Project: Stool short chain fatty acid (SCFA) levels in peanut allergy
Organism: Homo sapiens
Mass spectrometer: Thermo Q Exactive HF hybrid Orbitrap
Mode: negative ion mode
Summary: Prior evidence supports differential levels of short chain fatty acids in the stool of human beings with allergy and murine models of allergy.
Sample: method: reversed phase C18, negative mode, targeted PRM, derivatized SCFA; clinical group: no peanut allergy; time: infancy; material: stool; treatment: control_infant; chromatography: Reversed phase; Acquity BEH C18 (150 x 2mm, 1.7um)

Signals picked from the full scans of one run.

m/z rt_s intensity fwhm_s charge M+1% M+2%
251.9953 472 1.2e4 5 - - -
189.9234 472 1.6e4 7 - - -
212.9789 472 1.3e4 3 - - -
265.8511 472 1.2e4 2 - - -
228.9634 472 1.4e4 14 - - -
243.9469 472 1.3e4 9 - - -
182.9211 472 2.1e4 14 - - -
229.9371 472 1.3e4 10 - - -
247.9237 472 1.2e4 2 - - -
254.0793 473 2.2e4 4 - - -
205.1091 473 2.0e4 2 - - -
224.0577 473 1.9e4 4 - - -
353.1484 473 1.9e4 4 - - -
159.0556 473 1.7e4 2 - - -
309.1109 473 1.4e4 3 - - -
151.0253 473 1.4e4 3 - - -
182.8961 473 1.9e4 11 - - -
287.0448 473 1.1e4 2 - - -
320.8866 474 1.5e4 13 - - -
248.8871 474 1.5e4 2 - - -
241.8921 474 1.1e4 2 - - -
307.8563 474 1.1e4 2 - - -
228.9940 474 1.7e4 44 - - -
154.8977 474 1.4e4 9 - - -
265.8901 474 1.3e4 3 - - -
261.8511 474 1.6e4 18 - - -
190.0141 474 1.7e4 15 - - -
254.0793 475 2.1e4 2 - - -
228.0523 475 1.8e4 5 - - -
340.1167 475 1.8e4 4 - - -
278.1260 475 1.8e4 3 - - -
290.1262 475 1.6e4 2 - - -
217.0497 475 1.3e4 2 - - -
180.0520 475 1.6e4 2 - - -
163.0253 475 2.0e4 2 - - -
165.0298 475 1.9e4 5 - - -
174.0247 475 1.8e4 10 - - -
187.0386 475 1.7e4 8 - - -
293.1007 475 1.6e4 2 - - -
254.0898 475 1.6e4 8 - - -
156.0770 475 1.4e4 2 - - -
191.0763 475 1.4e4 4 - - -
244.9854 476 1.0e4 2 - - -
187.0733 476 3.4e4 5 - - -
213.0628 476 1.6e4 4 - - -
159.9810 476 1.7e4 34 - - -
208.9340 477 2.4e4 14 - - -
187.9413 477 2.1e4 9 - - -
320.8866 477 1.7e4 5 - - -
154.8976 477 1.3e4 2 - - -
317.1007 477 1.6e4 2 - - -
182.8961 477 1.3e4 2 - - -
169.8328 478 2.4e4 9 - - -
163.8966 478 1.8e4 3 - - -
263.0900 478 3.9e4 6 - - -
227.0787 478 3.4e4 19 - - -
328.1167 478 3.2e4 6 - - -
339.1326 478 3.2e4 7 - - -
186.0515 478 2.7e4 18 - - -
272.0794 478 2.7e4 7 - - -
235.0738 478 2.7e4 19 - - -
194.0760 478 2.5e4 17 - - -
253.1208 478 2.3e4 8 - - -
327.1327 478 2.2e4 4 - - -
175.0255 478 2.1e4 21 - - -
228.0525 478 2.1e4 3 - - -
225.0550 478 2.1e4 10 - - -
272.1268 478 1.9e4 5 - - -
291.1114 478 1.9e4 4 - - -
306.1213 478 1.9e4 16 - - -
251.1150 478 1.8e4 12 - - -
333.1222 478 1.6e4 4 - - -
190.0140 478 1.6e4 6 - - -
171.1020 478 2.4e4 25 - - -
295.1060 478 2.3e4 9 - - -
206.0931 478 1.9e4 9 - - -
272.0680 479 2.1e4 5 - - -
212.9827 479 1.8e4 9 - - -
288.0761 479 1.5e4 4 - - -
284.0712 479 4.9e4 5 - - -
187.0732 479 3.4e4 7 - - -
286.0949 479 2.5e4 18 - - -
233.9846 479 2.5e4 28 - - -
242.0792 479 2.2e4 4 - - -
305.1007 479 2.1e4 12 - - -
241.0499 479 2.0e4 8 - - -
221.0790 479 2.0e4 7 - - -
306.9193 479 1.7e4 9 - - -
162.0414 479 4.3e4 3 - - -
217.0920 479 2.6e4 10 - - -
278.1260 479 2.5e4 3 - - -
180.0520 479 2.2e4 3 - - -
256.1205 479 2.2e4 5 - - -
156.0770 479 2.2e4 5 - - -
296.0903 479 2.1e4 6 - - -
192.0603 479 2.1e4 23 - - -
338.1375 479 2.1e4 6 - - -
245.0682 479 2.1e4 3 - - -
232.1203 479 1.9e4 8 - - -
336.1328 479 1.9e4 4 - - -
289.9370 479 1.8e4 6 - - -
331.1164 479 1.8e4 3 - - -
213.0628 479 1.8e4 3 - - -
177.0663 479 1.7e4 3 - - -
290.1010 479 1.7e4 3 - - -
320.0865 480 2.8e4 5 - - -
163.8966 480 1.6e4 3 - - -
275.9063 481 1.3e4 5 - - -
199.0831 481 1.5e4 4 - - -
305.1260 482 3.7e4 6 - - -
154.9274 482 1.4e4 5 - - -
162.0188 482 1.3e4 3 - - -
308.1446 482 3.0e4 5 - - -
291.1113 482 1.4e4 1 - - -
172.0721 482 1.2e4 3 - - -
296.1081 482 4.9e4 5 - - -
246.8865 482 1.5e4 5 - - -
228.9635 483 1.5e4 2 - - -
261.8511 483 1.5e4 3 - - -
278.1260 483 1.3e4 2 - - -
275.8799 483 1.5e4 6 - - -
174.9143 483 1.1e4 4 - - -
201.1128 484 4.2e4 9 - - -
212.9827 484 1.3e4 1 - - -
265.8901 484 1.9e4 3 - - -
325.1171 484 2.7e4 4 - - -
267.1104 484 2.6e4 19 - - -
290.0899 484 2.2e4 4 - - -
241.1207 484 2.1e4 5 - - -
213.0548 484 1.9e4 3 - - -
320.1269 484 1.8e4 6 - - -
284.1155 484 1.7e4 2 - - -
236.1152 484 1.7e4 5 - - -
210.0517 484 1.7e4 2 - - -
151.0253 484 1.6e4 2 - - -
170.0717 485 2.3e4 14 - - -
292.0956 485 2.7e4 18 - - -
184.0511 485 2.4e4 17 - - -
307.1163 485 2.1e4 4 - - -
246.0633 485 2.0e4 7 - - -
293.1007 485 1.8e4 3 - - -
293.1161 485 1.7e4 3 - - -
175.0983 485 1.5e4 4 - - -
159.0556 485 2.0e4 5 - - -
300.9024 485 1.5e4 5 - - -
254.0898 486 2.2e4 9 - - -
180.0520 486 2.0e4 2 - - -
398.1475 486 1.5e4 2 - - -
190.0141 486 1.4e4 6 - - -
294.8704 486 1.6e4 18 - - -
306.9194 486 1.3e4 3 - - -
268.0955 487 5.0e4 11 - - -
264.1105 487 4.9e4 16 - - -
283.0952 487 4.8e4 11 - - -
227.1049 487 4.8e4 11 - - -
253.0944 487 4.8e4 5 - - -
227.0683 487 4.7e4 11 - - -
174.0415 487 4.5e4 23 - - -
301.1057 487 4.5e4 11 - - -
238.0734 487 4.4e4 3 - - -
221.1042 487 4.4e4 9 - - -
275.0902 487 4.2e4 9 - - -
188.0461 487 4.2e4 5 - - -
248.1154 487 3.9e4 4 - - -
226.0838 487 3.8e4 22 - - -
165.0662 487 3.8e4 8 - - -
238.0947 487 3.7e4 12 - - -
225.0993 487 3.7e4 4 - - -
211.0623 487 3.7e4 5 - - -
265.0946 487 3.5e4 4 - - -
284.1268 487 3.5e4 11 - - -
222.0784 487 3.2e4 10 - - -
284.0904 487 3.1e4 5 - - -
252.1103 487 3.1e4 18 - - -
165.0491 487 3.1e4 22 - - -
291.1215 487 3.1e4 9 - - -
186.0415 487 3.1e4 12 - - -
214.1096 487 3.0e4 19 - - -
219.0522 487 3.0e4 9 - - -
169.0724 487 3.0e4 9 - - -
224.0675 487 3.0e4 9 - - -
266.0898 487 3.0e4 18 - - -
326.1374 487 3.0e4 11 - - -
316.1166 487 3.0e4 11 - - -
176.0935 487 2.9e4 25 - - -
195.0672 487 2.9e4 18 - - -
174.0303 487 2.9e4 4 - - -
321.1217 487 2.9e4 10 - - -
249.0895 487 2.9e4 22 - - -
227.0937 487 2.9e4 17 - - -
297.1219 487 2.9e4 10 - - -
153.0409 487 2.9e4 15 - - -
288.1218 487 2.8e4 15 - - -
181.0612 487 2.8e4 19 - - -
245.1044 487 2.7e4 10 - - -
194.0930 487 2.6e4 17 - - -
224.0576 487 2.6e4 12 - - -
311.1266 487 2.6e4 17 - - -
237.0630 487 2.6e4 24 - - -
275.1265 487 2.5e4 12 - - -
304.1166 487 2.5e4 5 - - -
302.1010 487 2.5e4 8 - - -
263.1046 487 2.4e4 10 - - -
276.1005 487 2.4e4 14 - - -
159.0403 487 2.3e4 20 - - -
294.1213 487 2.3e4 5 - - -
271.1316 487 2.3e4 11 - - -
179.0456 487 2.3e4 17 - - -
228.0991 487 2.3e4 27 - - -
221.0790 487 2.2e4 3 - - -
264.0742 487 2.2e4 2 - - -
322.1061 487 2.2e4 3 - - -
249.1106 487 2.1e4 10 - - -
215.0765 487 2.1e4 5 - - -
304.1056 487 2.1e4 9 - - -
245.0683 487 2.1e4 4 - - -
355.1278 487 2.0e4 3 - - -
353.1485 487 2.0e4 5 - - -
255.1102 487 1.9e4 2 - - -
278.1261 487 1.9e4 3 - - -
259.0840 487 1.9e4 3 - - -
230.0784 487 1.9e4 1 - - -
236.0941 487 1.8e4 3 - - -
241.0732 487 1.8e4 2 - - -
213.0629 487 1.8e4 2 - - -
167.0356 487 1.8e4 3 - - -
150.0300 487 1.7e4 4 - - -
215.0339 487 1.5e4 4 - - -
206.1044 487 3.7e4 19 - - -
292.1055 487 3.6e4 9 - - -
279.1002 487 3.4e4 17 - - -
225.0781 487 3.3e4 5 - - -
241.0944 487 3.0e4 16 - - -
309.1110 487 2.1e4 7 - - -
290.1262 487 1.6e4 4 - - -
163.8966 487 1.8e4 3 - - -
228.9634 487 1.7e4 3 - - -
323.0139 487 1.3e4 3 - - -
210.9996 487 1.3e4 2 - - -
150.9461 488 1.5e4 2 - - -
212.9790 488 1.7e4 9 - - -
168.9887 488 1.5e4 3 - - -
326.9039 488 1.3e4 2 - - -
208.9339 488 1.9e4 4 - - -
162.0189 489 1.4e4 3 - - -
163.9074 489 1.8e4 3 - - -
283.1315 489 2.2e4 4 - - -
236.1152 489 2.0e4 2 - - -
154.0402 489 1.8e4 9 - - -
243.0888 490 3.2e4 8 - - -
313.1170 490 2.7e4 10 - - -
235.0948 490 2.6e4 11 - - -
330.1324 490 2.5e4 12 - - -
338.1377 490 2.4e4 7 - - -
242.0792 490 2.3e4 9 - - -
307.1163 490 2.2e4 6 - - -
299.0901 490 2.2e4 3 - - -
296.0904 490 2.1e4 8 - - -
331.1165 490 2.0e4 7 - - -
248.0677 490 3.0e4 6 - - -
340.1167 490 2.2e4 14 - - -
322.1061 490 1.9e4 2 - - -
327.1214 490 1.8e4 2 - - -
257.0793 490 4.8e4 2 - - -
242.0684 490 4.5e4 2 - - -
222.0995 490 4.3e4 12 - - -
183.0518 490 4.3e4 18 - - -
270.1000 490 4.2e4 15 - - -
269.0795 490 3.9e4 19 - - -
181.0514 490 3.8e4 4 - - -
299.1264 490 3.8e4 11 - - -
238.0844 490 3.4e4 10 - - -
310.1062 490 3.4e4 3 - - -
189.0890 490 3.3e4 3 - - -
240.1003 490 3.2e4 11 - - -
288.1105 490 3.1e4 15 - - -
278.0897 490 3.1e4 9 - - -
280.1054 490 3.0e4 4 - - -
258.1110 490 3.0e4 12 - - -
306.1112 490 2.8e4 3 - - -
197.0464 490 2.6e4 18 - - -
335.1379 490 2.6e4 18 - - -
241.0498 490 2.6e4 9 - - -
170.0716 490 2.5e4 2 - - -
342.1323 490 2.4e4 18 - - -
305.1007 490 2.3e4 9 - - -
210.0517 490 2.2e4 6 - - -
228.0524 490 1.9e4 2 - - -
171.0404 490 1.8e4 2 - - -
155.0566 491 4.3e4 4 - - -
253.1209 491 3.7e4 3 - - -
266.1161 491 3.6e4 12 - - -
233.0790 491 3.4e4 4 - - -
252.0891 491 3.2e4 4 - - -
314.1375 491 3.0e4 12 - - -
278.1261 491 3.0e4 3 - - -
232.1203 491 2.7e4 10 - - -
295.0951 491 2.7e4 19 - - -
172.0720 491 2.6e4 2 - - -
158.0563 491 2.5e4 19 - - -
279.1108 491 2.4e4 18 - - -
353.1484 491 2.2e4 3 - - -
290.1262 491 2.1e4 2 - - -
251.9952 491 1.9e4 3 - - -
215.0339 491 1.8e4 2 - - -
213.0547 491 1.9e4 3 - - -
228.1254 492 5.1e4 7 - - -
217.8655 492 2.6e4 4 - - -
208.9329 492 2.2e4 5 - - -
171.0305 492 2.1e4 4 - - -
294.8703 492 1.4e4 3 - - -
297.1108 492 4.5e4 16 - - -
244.1202 492 3.8e4 4 - - -
274.1062 492 3.7e4 5 - - -
188.0656 492 3.6e4 3 - - -
217.1093 492 3.2e4 18 - - -
187.0386 492 2.8e4 15 - - -
304.1427 492 2.3e4 2 - - -
171.9570 492 2.3e4 2 - - -
183.0882 492 2.3e4 19 - - -
176.9596 492 2.3e4 6 - - -
292.8726 492 1.8e4 2 - - -
241.1018 492 4.3e4 2 - - -
210.1199 492 3.4e4 5 - - -
196.8846 492 2.4e4 4 - - -
314.1188 492 2.3e4 4 - - -
252.1183 492 2.1e4 3 - - -
150.9460 492 2.0e4 3 - - -
384.9357 492 1.9e4 4 - - -
204.9342 493 2.8e4 7 - - -
272.1206 493 2.6e4 5 - - -
212.9791 493 2.2e4 6 - - -
316.9481 493 5.1e4 10 - - -
332.0270 493 5.0e4 6 - - -
366.0355 493 4.5e4 5 - - -
351.9694 493 3.8e4 5 - - -
186.9289 493 2.8e4 9 - - -
317.0037 493 4.7e4 5 - - -
343.0433 493 4.0e4 5 - - -
209.8334 493 3.3e4 7 - - -
236.9263 493 3.3e4 19 - - -
191.9457 493 2.9e4 14 - - -
276.9918 493 2.6e4 52 - - -
259.0012 493 2.4e4 8 - - -
257.1335 494 4.9e4 4 - - -
378.9188 494 3.1e4 8 - - -
182.9208 494 4.3e4 8 - - -
360.0013 494 3.8e4 5 - - -
155.9905 494 2.6e4 7 - - -
275.8797 494 2.5e4 4 - - -
352.8539 494 2.1e4 2 - - -
163.8965 494 2.0e4 5 - - -
334.0252 495 2.7e4 4 - - -
288.9367 495 2.4e4 5 - - -
280.1053 495 5.0e4 6 - - -
278.0895 495 5.0e4 3 - - -
234.0630 495 4.6e4 7 - - -
307.1162 495 4.5e4 1 - - -
175.0254 495 4.5e4 5 - - -
319.1163 495 4.2e4 4 - - -
187.0979 495 4.2e4 4 - - -
154.0249 495 4.1e4 4 - - -
274.1061 495 4.0e4 3 - - -
279.1107 495 4.0e4 3 - - -
261.0994 495 4.0e4 3 - - -
286.0948 495 3.9e4 4 - - -
246.0632 495 3.7e4 3 - - -
263.1048 495 3.7e4 5 - - -
241.0496 495 3.7e4 9 - - -
158.0562 495 3.6e4 3 - - -
206.0760 495 3.5e4 2 - - -
161.0348 495 3.4e4 5 - - -
165.0298 495 3.3e4 3 - - -
194.0759 495 3.3e4 3 - - -
241.1206 495 3.3e4 4 - - -
212.9827 495 3.2e4 4 - - -
288.1217 495 3.2e4 3 - - -
186.0514 495 3.1e4 3 - - -
227.0781 495 3.0e4 3 - - -
217.0496 495 2.9e4 10 - - -
338.1376 495 2.9e4 3 - - -
355.1276 495 2.8e4 2 - - -
284.1155 495 2.7e4 3 - - -
210.0517 495 2.7e4 3 - - -
340.1166 495 2.5e4 3 - - -
238.9316 495 4.1e4 66 - - -
310.1241 495 3.7e4 2 - - -
244.0952 495 3.3e4 3 - - -
237.0628 495 3.3e4 2 - - -
180.9574 495 3.3e4 3 - - -
276.1004 495 2.6e4 3 - - -
150.9460 495 2.1e4 2 - - -
210.9995 495 2.0e4 5 - - -
212.1310 495 1.9e4 4 - - -
222.1472 496 2.0e4 3 - - -
174.9964 496 1.4e4 4 - - -
335.1377 496 3.5e4 2 - - -
242.0792 496 3.4e4 6 - - -
174.0247 496 3.2e4 15 - - -
240.0738 496 3.0e4 3 - - -
